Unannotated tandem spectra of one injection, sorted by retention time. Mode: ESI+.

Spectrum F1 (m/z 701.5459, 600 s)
"m/z","abundance"
"236.132","3.7"
"445.304","6.4"
"446.346","6.7"
"459.314","16.8"
"460.320","5.4"
"474.374","2.8"
"599.472","3.6"
"680.624","3.5"
"698.510","3.1"
"701.547","100.0"

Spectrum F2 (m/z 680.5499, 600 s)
"m/z","abundance"
"184.051","5.6"
"187.086","5.1"
"236.133","7.3"
"444.325","6.4"
"446.343","9.9"
"470.344","4.7"
"472.363","4.6"
"601.529","33.5"
"602.533","8.3"
"680.547","100.0"

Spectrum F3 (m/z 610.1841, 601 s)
"m/z","abundance"
"149.020","16.1"
"167.033","16.9"
"221.066","21.4"
"239.078","40.1"
"281.038","13.8"
"284.996","37.9"
"299.049","32.5"
"355.061","100.0"
"356.061","36.8"
"357.058","20.5"

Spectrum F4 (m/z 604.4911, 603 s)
"m/z","abundance"
"362.258","11.5"
"363.263","2.2"
"601.461","1.1"
"601.520","0.6"
"604.490","100.0"

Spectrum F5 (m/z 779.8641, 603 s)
"m/z","abundance"
"184.053","9.5"
"500.397","5.4"
"675.497","14.7"
"676.503","7.4"
"762.626","35.1"
"763.631","14.1"
"764.635","5.1"
"776.603","10.9"
"777.603","11.3"
"779.864","100.0"

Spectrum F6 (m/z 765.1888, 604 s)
"m/z","abundance"
"184.052","3.1"
"460.398","3.1"
"730.556","3.2"
"744.615","8.7"
"745.615","7.1"
"762.735","2.9"
"763.256","3.6"
"763.506","3.0"
"763.563","4.6"
"765.186","100.0"

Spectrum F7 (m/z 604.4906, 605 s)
"m/z","abundance"
"153.106","1.8"
"340.267","2.0"
"362.256","11.0"
"363.264","2.4"
"561.384","2.2"
"601.468","4.6"
"601.526","6.5"
"602.461","5.2"
"602.523","4.1"
"604.489","100.0"

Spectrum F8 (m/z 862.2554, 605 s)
"m/z","abundance"
"237.062","41.9"
"299.050","33.9"
"355.062","100.0"
"357.061","37.0"
"359.019","31.7"
"371.092","46.7"
"429.081","31.7"
"858.253","51.8"
"858.582","60.1"
"858.922","60.1"

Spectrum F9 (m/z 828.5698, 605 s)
"m/z","abundance"
"184.052","100.0"
"299.048","4.9"
"355.059","11.4"
"371.093","5.0"
"429.086","4.0"
"725.516","34.4"
"726.519","23.2"
"727.521","6.2"
"769.502","6.9"
"828.564","48.8"

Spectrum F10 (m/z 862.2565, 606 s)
"m/z","abundance"
"237.063","43.5"
"284.997","17.5"
"299.049","29.8"
"355.061","100.0"
"356.061","34.3"
"357.059","16.4"
"359.020","26.7"
"371.091","38.8"
"429.083","24.1"
"858.581","14.3"

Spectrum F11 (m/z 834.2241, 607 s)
"m/z","abundance"
"184.052","52.5"
"223.045","34.6"
"299.049","43.8"
"355.060","100.0"
"356.062","34.2"
"357.058","17.9"
"359.019","22.5"
"371.093","36.2"
"429.084","18.7"
"832.613","51.8"

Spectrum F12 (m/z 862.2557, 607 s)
"m/z","abundance"
"223.046","14.6"
"237.063","52.9"
"284.995","17.9"
"299.049","35.5"
"355.061","100.0"
"356.061","31.6"
"359.020","32.7"
"371.092","37.3"
"429.082","24.7"
"445.113","14.4"

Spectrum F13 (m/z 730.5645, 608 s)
"m/z","abundance"
"144.076","1.2"
"237.064","1.2"
"446.342","2.0"
"502.350","1.5"
"520.364","1.7"
"686.440","9.4"
"687.441","3.3"
"727.560","2.8"
"728.565","1.2"
"730.565","100.0"

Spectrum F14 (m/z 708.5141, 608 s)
"m/z","abundance"
"439.198","14.6"
"495.262","91.2"
"496.266","26.2"
"551.326","100.0"
"552.331","35.7"
"607.391","88.2"
"608.394","33.5"
"663.454","72.6"
"664.458","32.2"
"706.563","79.9"

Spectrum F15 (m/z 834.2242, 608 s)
"m/z","abundance"
"184.052","22.5"
"223.046","34.1"
"299.049","43.3"
"355.060","100.0"
"356.061","35.2"
"357.059","20.4"
"359.019","20.2"
"371.093","38.2"
"429.082","18.6"
"832.612","22.9"

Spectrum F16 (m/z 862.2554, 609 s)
"m/z","abundance"
"223.045","15.5"
"237.062","50.3"
"284.997","15.8"
"299.049","31.4"
"355.060","100.0"
"356.062","30.4"
"357.059","14.9"
"359.019","32.2"
"371.092","35.1"
"429.081","23.4"

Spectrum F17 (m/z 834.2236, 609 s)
"m/z","abundance"
"223.046","32.0"
"284.997","17.1"
"299.049","37.6"
"355.060","100.0"
"356.061","33.2"
"357.059","18.8"
"359.019","21.1"
"371.092","36.3"
"429.082","17.5"
"832.613","15.2"

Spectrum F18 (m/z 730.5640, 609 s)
"m/z","abundance"
"237.063","1.0"
"428.332","1.1"
"445.300","1.4"
"446.343","2.6"
"502.348","1.0"
"520.359","1.6"
"686.440","4.4"
"727.562","8.7"
"728.561","6.0"
"730.564","100.0"

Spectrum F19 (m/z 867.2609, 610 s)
"m/z","abundance"
"223.046","15.2"
"237.062","58.5"
"284.996","15.3"
"299.049","35.1"
"355.060","100.0"
"356.061","39.6"
"357.059","26.9"
"359.019","31.8"
"371.091","30.9"
"429.082","23.1"

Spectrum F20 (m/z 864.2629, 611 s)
"m/z","abundance"
"237.062","56.4"
"238.064","12.5"
"284.996","14.8"
"299.049","33.0"
"355.061","100.0"
"356.061","33.3"
"357.059","18.5"
"359.019","29.5"
"371.092","32.8"
"429.082","23.4"

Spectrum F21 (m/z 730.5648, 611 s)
"m/z","abundance"
"428.334","1.2"
"445.299","1.0"
"446.343","2.3"
"471.316","1.0"
"502.347","1.7"
"520.363","1.4"
"686.439","1.0"
"727.563","11.1"
"728.565","8.4"
"730.564","100.0"

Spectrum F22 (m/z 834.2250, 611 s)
"m/z","abundance"
"184.052","68.4"
"223.046","31.0"
"281.040","18.0"
"299.049","45.3"
"355.060","100.0"
"356.061","36.2"
"357.058","19.1"
"359.020","21.4"
"371.093","30.1"
"832.613","76.6"

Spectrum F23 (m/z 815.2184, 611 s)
"m/z","abundance"
"221.066","17.3"
"239.078","39.8"
"281.038","17.0"
"284.995","21.0"
"299.049","52.3"
"355.061","100.0"
"356.062","34.0"
"357.057","19.2"
"359.019","22.4"
"811.465","18.3"

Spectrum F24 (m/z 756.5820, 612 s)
"m/z","abundance"
"184.052","8.8"
"459.314","7.9"
"471.317","4.3"
"472.357","2.3"
"650.484","6.7"
"736.611","6.8"
"737.610","2.5"
"753.579","27.3"
"754.580","19.1"
"756.583","100.0"

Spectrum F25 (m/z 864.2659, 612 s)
"m/z","abundance"
"223.045","15.8"
"237.063","60.1"
"284.997","17.0"
"299.050","33.3"
"355.061","100.0"
"356.061","33.6"
"357.059","18.3"
"359.019","32.1"
"371.092","31.6"
"429.082","24.2"

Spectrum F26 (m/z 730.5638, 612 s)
"m/z","abundance"
"130.022","1.5"
"428.332","1.5"
"446.343","2.4"
"502.350","1.4"
"520.362","1.5"
"641.477","1.1"
"686.441","0.8"
"727.564","5.8"
"728.564","4.5"
"730.564","100.0"

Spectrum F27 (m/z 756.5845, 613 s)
"m/z","abundance"
"184.052","9.6"
"459.317","6.7"
"471.317","4.3"
"472.357","2.3"
"650.484","5.5"
"736.611","5.4"
"737.610","2.3"
"753.580","26.0"
"754.581","15.0"
"756.583","100.0"

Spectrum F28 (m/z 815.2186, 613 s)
"m/z","abundance"
"221.066","20.6"
"239.080","29.3"
"299.051","29.0"
"355.059","78.7"
"589.479","60.8"
"590.486","24.0"
"811.464","100.0"
"812.469","98.6"
"813.468","27.2"
"813.552","68.5"

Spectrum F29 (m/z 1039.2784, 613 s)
"m/z","abundance"
"221.066","22.5"
"225.025","24.6"
"239.079","50.3"
"281.037","24.1"
"299.048","67.6"
"300.050","21.3"
"355.061","100.0"
"356.062","34.5"
"359.019","40.6"
"429.083","29.8"

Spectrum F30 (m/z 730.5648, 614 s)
"m/z","abundance"
"100.081","1.0"
"144.076","1.3"
"428.329","1.3"
"446.344","2.9"
"502.351","1.3"
"520.362","2.2"
"641.474","1.4"
"727.563","1.5"
"728.562","1.4"
"730.565","100.0"

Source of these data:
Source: Rivulariaceae (cyanobacteria)
MS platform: maXis
Study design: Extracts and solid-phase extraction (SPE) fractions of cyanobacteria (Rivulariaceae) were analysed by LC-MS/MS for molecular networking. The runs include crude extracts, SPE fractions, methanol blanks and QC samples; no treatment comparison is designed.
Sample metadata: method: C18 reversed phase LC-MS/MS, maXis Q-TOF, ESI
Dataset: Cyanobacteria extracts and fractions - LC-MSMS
